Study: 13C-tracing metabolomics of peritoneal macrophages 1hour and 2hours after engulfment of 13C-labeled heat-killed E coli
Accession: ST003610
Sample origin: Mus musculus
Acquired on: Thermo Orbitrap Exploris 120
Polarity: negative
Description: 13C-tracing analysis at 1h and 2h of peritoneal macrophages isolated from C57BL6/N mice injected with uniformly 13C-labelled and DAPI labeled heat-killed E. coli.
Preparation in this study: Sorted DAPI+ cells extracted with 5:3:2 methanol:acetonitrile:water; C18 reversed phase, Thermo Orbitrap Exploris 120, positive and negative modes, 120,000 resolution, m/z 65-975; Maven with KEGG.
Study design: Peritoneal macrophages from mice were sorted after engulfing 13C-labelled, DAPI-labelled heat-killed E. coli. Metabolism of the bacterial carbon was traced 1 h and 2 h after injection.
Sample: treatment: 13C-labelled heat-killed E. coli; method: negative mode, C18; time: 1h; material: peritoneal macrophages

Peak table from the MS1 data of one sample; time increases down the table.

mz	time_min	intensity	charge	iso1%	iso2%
666.319	2.61	1.3e5	-	-	-
704.568	2.61	1.2e5	-	-	-
770.571	2.61	1.1e5	-	-	-
144.041	2.61	9.5e4	-	-	-
680.470	2.61	9.4e4	-	-	-
745.502	2.61	3.9e5	-	-	-
603.352	2.61	1.5e5	-	-	-
147.019	2.61	1.4e5	-	-	-
202.076	2.61	1.2e5	-	-	-
341.044	2.61	1.2e5	-	-	-
297.244	2.61	1.1e5	-	-	-
241.073	2.62	3.0e5	-	-	-
596.348	2.62	1.9e5	-	-	-
458.261	2.62	1.9e5	-	-	-
335.236	2.62	1.6e5	-	-	-
299.259	2.62	1.6e5	-	-	-
593.874	2.62	1.4e5	-	-	-
823.583	2.62	9.7e4	-	-	-
375.309	2.62	1.8e5	-	-	-
365.288	2.62	1.6e5	-	-	-
575.248	2.62	1.3e5	-	-	-
240.077	2.62	1.3e5	-	-	-
278.055	2.62	1.2e5	-	-	-
127.341	2.62	1.1e5	-	-	-
368.249	2.62	1.0e5	-	-	-
765.527	2.63	2.0e5	-	-	-
699.980	2.63	1.9e5	-	-	-
712.988	2.63	1.7e5	-	-	-
518.281	2.63	1.7e5	-	-	-
160.868	2.63	1.2e5	-	-	-
505.375	2.63	1.2e5	-	-	-
661.376	2.63	1.2e5	-	-	-
369.241	2.63	1.5e5	-	-	-
323.190	2.64	2.3e5	-	-	-
635.475	2.64	2.1e5	-	-	-
556.317	2.64	3.1e5	-	-	-
773.534	2.64	2.8e5	1	48	-
365.239	2.64	1.2e5	-	-	-
278.188	2.64	1.0e5	-	-	-
121.016	2.64	1.0e5	-	-	-
405.286	2.64	9.9e4	-	-	-
381.241	2.64	1.5e5	-	-	-
757.524	2.64	1.3e5	-	-	-
173.046	2.64	1.1e5	-	-	-
157.123	2.64	1.0e5	-	-	-
506.208	2.64	9.6e4	-	-	-
593.873	2.65	2.0e5	-	-	-
897.586	2.65	1.4e5	-	-	-
547.235	2.65	1.2e5	-	-	-
680.973	2.65	1.2e5	-	-	-
97.579	2.65	8.0e4	-	-	-
110.811	2.65	6.3e4	-	-	-
633.529	2.65	1.8e5	-	-	-
160.937	2.65	1.6e5	-	-	-
857.675	2.65	1.2e5	-	-	-
126.905	2.65	1.2e5	-	-	-
822.650	2.65	1.1e5	-	-	-
779.573	2.66	1.7e5	-	-	-
339.210	2.66	1.7e5	-	-	-
704.568	2.66	1.3e5	-	-	-
598.371	2.66	9.5e4	-	-	-
169.834	2.66	2.0e5	-	-	-
298.156	2.66	1.4e5	-	-	-
466.310	2.66	1.1e5	-	-	-
735.501	2.66	9.2e4	-	-	-
524.380	2.67	1.4e5	-	-	-
513.238	2.67	1.0e5	-	-	-
389.273	2.67	8.6e4	-	-	-
389.296	2.67	3.5e5	-	-	-
778.576	2.67	1.4e5	-	-	-
411.234	2.67	1.3e5	-	-	-
959.524	2.67	1.3e5	-	-	-
539.391	2.67	1.2e5	-	-	-
686.973	2.67	1.2e5	-	-	-
674.467	2.67	1.0e5	-	-	-
612.331	2.67	9.9e4	-	-	-
448.238	2.67	9.5e4	-	-	-
202.970	2.68	1.8e5	-	-	-
125.900	2.68	1.4e5	-	-	-
738.540	2.68	1.1e5	-	-	-
192.083	2.68	1.0e5	-	-	-
846.578	2.68	8.3e4	-	-	-
207.106	2.68	7.0e4	-	-	-
83.025	2.68	4.4e5	-	-	-
465.085	2.68	3.4e5	-	-	-
521.397	2.68	1.9e5	-	-	-
467.081	2.68	1.8e5	-	-	-
248.582	2.68	1.8e5	-	-	-
134.865	2.68	1.6e5	-	-	-
129.056	2.68	1.3e5	-	-	-
666.319	2.68	8.8e4	-	-	-
96.922	2.68	7.7e4	-	-	-
795.551	2.69	6.0e5	-	-	-
329.249	2.69	4.2e5	-	-	-
764.523	2.69	4.1e5	-	-	-
673.481	2.69	2.1e5	-	-	-
587.356	2.69	2.1e5	-	-	-
591.334	2.69	1.8e5	-	-	-
160.937	2.69	1.6e5	-	-	-
127.341	2.69	1.6e5	-	-	-
178.067	2.69	1.6e5	-	-	-
75.009	2.69	1.4e5	-	-	-
284.268	2.69	1.1e5	-	-	-
411.288	2.69	1.0e5	-	-	-
245.103	2.69	7.5e4	-	-	-
714.508	2.69	6.5e5	1	48	-
698.973	2.69	1.2e5	-	-	-
418.344	2.69	1.1e5	-	-	-
516.956	2.69	1.1e5	-	-	-
545.209	2.69	1.1e5	-	-	-
349.073	2.69	1.0e5	-	-	-
335.236	2.69	1.6e5	-	-	-
681.551	2.69	1.6e5	-	-	-
112.999	2.69	1.4e5	-	-	-
91.816	2.69	1.1e5	-	-	-
831.594	2.69	7.7e4	-	-	-
545.238	2.70	2.3e5	-	-	-
147.959	2.70	1.3e5	-	-	-
275.059	2.70	1.1e5	-	-	-
519.258	2.70	1.1e5	-	-	-
587.324	2.70	1.1e5	-	-	-
311.981	2.70	1.0e5	-	-	-
178.913	2.70	7.5e4	-	-	-
734.498	2.70	2.1e5	-	-	-
770.530	2.70	2.1e5	-	-	-
791.543	2.70	1.2e5	-	-	-
82.972	2.70	8.2e4	-	-	-
822.651	2.70	7.8e4	-	-	-
583.513	2.71	5.5e5	1	42	-
536.406	2.71	1.4e5	-	-	-
80.002	2.71	1.4e5	-	-	-
732.438	2.71	1.2e5	-	-	-
135.902	2.71	1.1e5	-	-	-
586.532	2.71	7.5e4	-	-	-
389.292	2.71	3.9e5	-	-	-
91.317	2.71	3.2e5	-	-	-
480.309	2.71	2.8e5	-	-	-
521.387	2.71	2.1e5	-	-	-
876.506	2.71	1.6e5	-	-	-
275.072	2.71	1.3e5	-	-	-
256.236	2.71	1.2e5	-	-	-
817.578	2.71	1.2e5	-	-	-
338.237	2.71	9.8e4	-	-	-
173.046	2.71	9.3e4	-	-	-
118.900	2.71	6.7e4	-	-	-
701.513	2.72	1.3e5	-	-	-
700.484	2.72	9.7e4	-	-	-
161.022	2.72	1.9e5	-	-	-
160.937	2.72	1.8e5	-	-	-
823.562	2.72	1.3e5	-	-	-
667.315	2.72	1.2e5	-	-	-
439.301	2.72	1.1e5	-	-	-
831.460	2.72	8.0e4	-	-	-
116.926	2.73	3.7e5	-	-	-
365.241	2.73	1.2e5	-	-	-
448.187	2.73	1.2e5	-	-	-
509.394	2.73	9.8e4	-	-	-
725.493	2.73	1.2e5	-	-	-
114.936	2.73	9.1e4	-	-	-
871.570	2.73	2.4e5	-	-	-
765.568	2.73	1.3e5	-	-	-
418.344	2.73	1.1e5	-	-	-
403.289	2.73	1.0e5	-	-	-
353.200	2.73	9.7e4	-	-	-
830.958	2.73	9.5e4	-	-	-
466.310	2.73	8.8e4	-	-	-
506.208	2.73	8.5e4	-	-	-
199.007	2.74	1.3e5	-	-	-
174.887	2.74	1.3e5	-	-	-
405.286	2.74	8.9e4	-	-	-
140.986	2.74	1.3e5	-	-	-
82.972	2.74	1.0e5	-	-	-
287.994	2.74	1.0e5	-	-	-
770.570	2.74	9.4e4	-	-	-
370.270	2.74	8.9e4	-	-	-
612.332	2.74	8.8e4	-	-	-
207.106	2.74	8.8e4	-	-	-
547.235	2.74	8.6e4	-	-	-
798.556	2.74	8.5e4	-	-	-
501.230	2.74	8.3e4	-	-	-
609.528	2.75	3.8e5	1	32	-
704.569	2.75	1.5e5	-	-	-
681.545	2.75	1.4e5	-	-	-
91.816	2.75	1.3e5	-	-	-
751.547	2.75	1.2e5	-	-	-
375.281	2.75	1.1e5	-	-	-
411.288	2.75	1.1e5	-	-	-
315.254	2.75	1.0e5	-	-	-
413.231	2.75	8.8e4	-	-	-
740.524	2.75	3.8e5	-	-	-
769.535	2.75	2.2e5	-	-	-
647.466	2.75	1.7e5	-	-	-
872.573	2.75	1.6e5	-	-	-
135.043	2.75	1.3e5	-	-	-
127.341	2.75	1.3e5	-	-	-
293.175	2.75	8.6e4	-	-	-
365.277	2.76	5.7e5	-	-	-
571.513	2.76	3.4e5	1	44	-
712.988	2.76	1.8e5	-	-	-
521.397	2.76	1.6e5	-	-	-
481.302	2.76	1.3e5	-	-	-
790.517	2.76	1.2e5	-	-	-
623.215	2.76	1.0e5	-	-	-
524.380	2.76	1.0e5	-	-	-
144.042	2.76	1.0e5	-	-	-
429.245	2.76	9.0e4	-	-	-
116.926	2.76	4.1e5	-	-	-
367.273	2.76	3.3e5	-	-	-
125.900	2.76	1.8e5	-	-	-
134.891	2.76	1.8e5	-	-	-
353.032	2.76	1.8e5	-	-	-
699.497	2.76	1.5e5	-	-	-
134.866	2.76	1.2e5	-	-	-
149.995	2.76	1.2e5	-	-	-
457.275	2.76	9.9e4	-	-	-
501.248	2.76	9.5e4	-	-	-
538.396	2.76	9.0e4	-	-	-
525.357	2.76	8.5e4	-	-	-
725.522	2.77	2.1e5	-	-	-
781.475	2.77	1.4e5	-	-	-
698.471	2.77	1.3e5	-	-	-
872.695	2.77	1.2e5	-	-	-
268.059	2.77	9.3e4	-	-	-
805.578	2.77	9.3e4	-	-	-
160.943	2.77	8.8e4	-	-	-
396.296	2.77	8.5e4	-	-	-
450.297	2.77	7.8e4	-	-	-
160.937	2.77	1.7e5	-	-	-
523.341	2.77	1.6e5	-	-	-
101.024	2.77	1.2e5	-	-	-
768.531	2.78	3.8e5	-	-	-
83.025	2.78	3.6e5	-	-	-
822.579	2.78	2.5e5	-	-	-
602.357	2.78	1.6e5	-	-	-
629.368	2.78	1.4e5	-	-	-
877.509	2.78	9.4e4	-	-	-
746.561	2.78	1.7e5	-	-	-
516.956	2.78	1.7e5	-	-	-
591.343	2.78	1.4e5	-	-	-
121.030	2.78	1.4e5	-	-	-
739.534	2.78	1.0e5	-	-	-
115.004	2.78	9.4e4	-	-	-
546.239	2.78	8.8e4	-	-	-
571.111	2.78	1.5e5	-	-	-
790.553	2.78	1.5e5	-	-	-
160.911	2.78	1.4e5	-	-	-
791.543	2.78	1.2e5	-	-	-
173.046	2.78	8.4e4	-	-	-
849.644	2.79	2.5e5	-	-	-
685.463	2.79	9.1e4	-	-	-
733.503	2.79	3.9e5	-	-	-
711.478	2.79	1.8e5	-	-	-
112.999	2.79	1.5e5	-	-	-
389.331	2.79	1.5e5	-	-	-
117.933	2.79	1.3e5	-	-	-
389.296	2.80	2.9e5	-	-	-
509.342	2.80	2.8e5	-	-	-
617.483	2.80	1.2e5	-	-	-
365.294	2.80	1.1e5	-	-	-
751.547	2.80	1.0e5	-	-	-
97.328	2.80	1.6e5	-	-	-
480.309	2.80	1.1e5	-	-	-
575.248	2.80	1.0e5	-	-	-
574.478	2.80	1.0e5	-	-	-
587.324	2.80	9.8e4	-	-	-
486.274	2.81	4.6e5	-	-	-
91.317	2.81	3.0e5	-	-	-
311.296	2.81	2.1e5	-	-	-
68.996	2.81	1.9e5	-	-	-
127.341	2.81	1.5e5	-	-	-
365.290	2.81	1.4e5	-	-	-
737.517	2.81	9.8e4	-	-	-
369.268	2.81	5.6e5	-	-	-
377.086	2.81	2.4e5	-	-	-
160.937	2.81	2.2e5	-	-	-
845.633	2.81	1.4e5	-	-	-
850.646	2.81	1.2e5	-	-	-
178.913	2.81	1.0e5	-	-	-
857.676	2.81	7.3e4	-	-	-
762.528	2.82	1.6e5	-	-	-
97.328	2.82	1.5e5	-	-	-
337.205	2.82	1.2e5	-	-	-
277.058	2.82	9.6e4	-	-	-
249.078	2.82	9.5e4	-	-	-
493.188	2.82	7.1e4	-	-	-
207.106	2.82	6.8e4	-	-	-
741.527	2.82	2.4e5	-	-	-
746.561	2.82	2.1e5	-	-	-
160.868	2.82	1.5e5	-	-	-
681.553	2.82	1.5e5	-	-	-
798.555	2.82	1.2e5	-	-	-
521.219	2.82	9.3e4	-	-	-
389.293	2.82	3.6e5	-	-	-
482.334	2.82	1.9e5	-	-	-
80.391	2.82	1.5e5	-	-	-
509.330	2.82	1.3e5	-	-	-
779.575	2.82	1.2e5	-	-	-
313.165	2.83	1.2e5	-	-	-
187.061	2.83	9.8e4	-	-	-
305.249	2.83	1.4e5	-	-	-
125.900	2.83	1.2e5	-	-	-
429.245	2.83	1.1e5	-	-	-
816.532	2.83	1.1e5	-	-	-
112.015	2.83	9.9e4	-	-	-
629.368	2.83	9.9e4	-	-	-
687.476	2.83	9.7e4	-	-	-
91.567	2.83	8.5e4	-	-	-
167.837	2.84	1.8e5	-	-	-
469.283	2.84	1.4e5	-	-	-
240.077	2.84	1.0e5	-	-	-
275.049	2.84	9.4e4	-	-	-
344.169	2.84	8.6e4	-	-	-
80.280	2.84	3.5e5	-	-	-
823.583	2.84	1.9e5	-	-	-
824.444	2.84	1.2e5	-	-	-
91.816	2.84	1.2e5	-	-	-
519.258	2.84	1.1e5	-	-	-
140.986	2.84	1.1e5	-	-	-
393.278	2.84	8.4e4	-	-	-
585.360	2.85	4.7e5	-	-	-
91.317	2.85	3.0e5	-	-	-
127.341	2.85	1.4e5	-	-	-
573.322	2.85	1.3e5	-	-	-
824.576	2.85	1.2e5	-	-	-
778.576	2.85	1.2e5	-	-	-
291.067	2.85	1.1e5	-	-	-
674.484	2.85	9.0e4	-	-	-
666.318	2.85	8.1e4	-	-	-
389.326	2.85	3.1e5	-	-	-
169.834	2.85	1.6e5	-	-	-
375.309	2.85	1.3e5	-	-	-
698.471	2.85	1.2e5	-	-	-
423.252	2.85	1.1e5	-	-	-
255.088	2.85	1.1e5	-	-	-
127.841	2.85	6.5e4	-	-	-
83.025	2.86	1.5e5	-	-	-
103.040	2.86	1.5e5	-	-	-
160.943	2.86	1.3e5	-	-	-
575.248	2.86	1.2e5	-	-	-
411.288	2.86	9.1e4	-	-	-
160.937	2.86	2.1e5	-	-	-
125.900	2.86	1.5e5	-	-	-
299.045	2.86	1.0e5	-	-	-
902.522	2.86	6.4e4	-	-	-
823.441	2.87	2.9e5	-	-	-
420.153	2.87	2.5e5	-	-	-
661.376	2.87	1.4e5	-	-	-
509.394	2.87	1.3e5	-	-	-
391.262	2.87	1.2e5	-	-	-
513.303	2.87	1.1e5	-	-	-
168.989	2.87	9.4e4	-	-	-
278.188	2.87	8.8e4	-	-	-
469.293	2.87	8.5e4	-	-	-
129.056	2.87	7.3e4	-	-	-
366.222	2.87	1.4e5	-	-	-
366.285	2.87	1.0e5	-	-	-
341.044	2.87	1.0e5	-	-	-
402.142	2.87	8.2e4	-	-	-
256.236	2.87	7.9e4	-	-	-
597.368	2.87	1.5e5	-	-	-
365.238	2.87	1.3e5	-	-	-
178.913	2.87	9.3e4	-	-	-
816.531	2.87	8.9e4	-	-	-
439.302	2.87	8.6e4	-	-	-
877.510	2.87	7.3e4	-	-	-
78.919	2.88	5.9e5	-	-	-
516.956	2.88	1.4e5	-	-	-
581.401	2.88	1.0e5	-	-	-
617.482	2.88	9.8e4	-	-	-
521.219	2.88	6.9e4	-	-	-
389.293	2.88	2.7e5	-	-	-
573.323	2.88	1.3e5	-	-	-
338.237	2.88	1.1e5	-	-	-
698.973	2.88	9.8e4	-	-	-
765.568	2.88	9.8e4	-	-	-
343.181	2.88	9.8e4	-	-	-
173.046	2.88	7.4e4	-	-	-
435.164	2.89	1.3e5	-	-	-
349.073	2.89	8.5e4	-	-	-
65.482	2.89	7.2e4	-	-	-
371.138	2.89	7.2e4	-	-	-
819.595	2.89	1.3e5	-	-	-
518.281	2.89	1.1e5	-	-	-
536.407	2.89	8.1e4	-	-	-
821.629	2.90	1.2e5	-	-	-
393.278	2.90	1.0e5	-	-	-
151.874	2.90	9.8e4	-	-	-
423.145	2.90	8.9e4	-	-	-
780.472	2.90	2.6e5	-	-	-
180.034	2.90	1.5e5	-	-	-
160.911	2.90	1.4e5	-	-	-
464.315	2.90	1.1e5	-	-	-
588.359	2.90	8.3e4	-	-	-
762.508	2.90	7.2e4	-	-	-
367.246	2.91	3.1e5	-	-	-
80.975	2.91	2.0e5	-	-	-
527.254	2.91	1.2e5	-	-	-
207.106	2.91	7.6e4	-	-	-
160.937	2.91	1.9e5	-	-	-
398.258	2.91	1.5e5	-	-	-
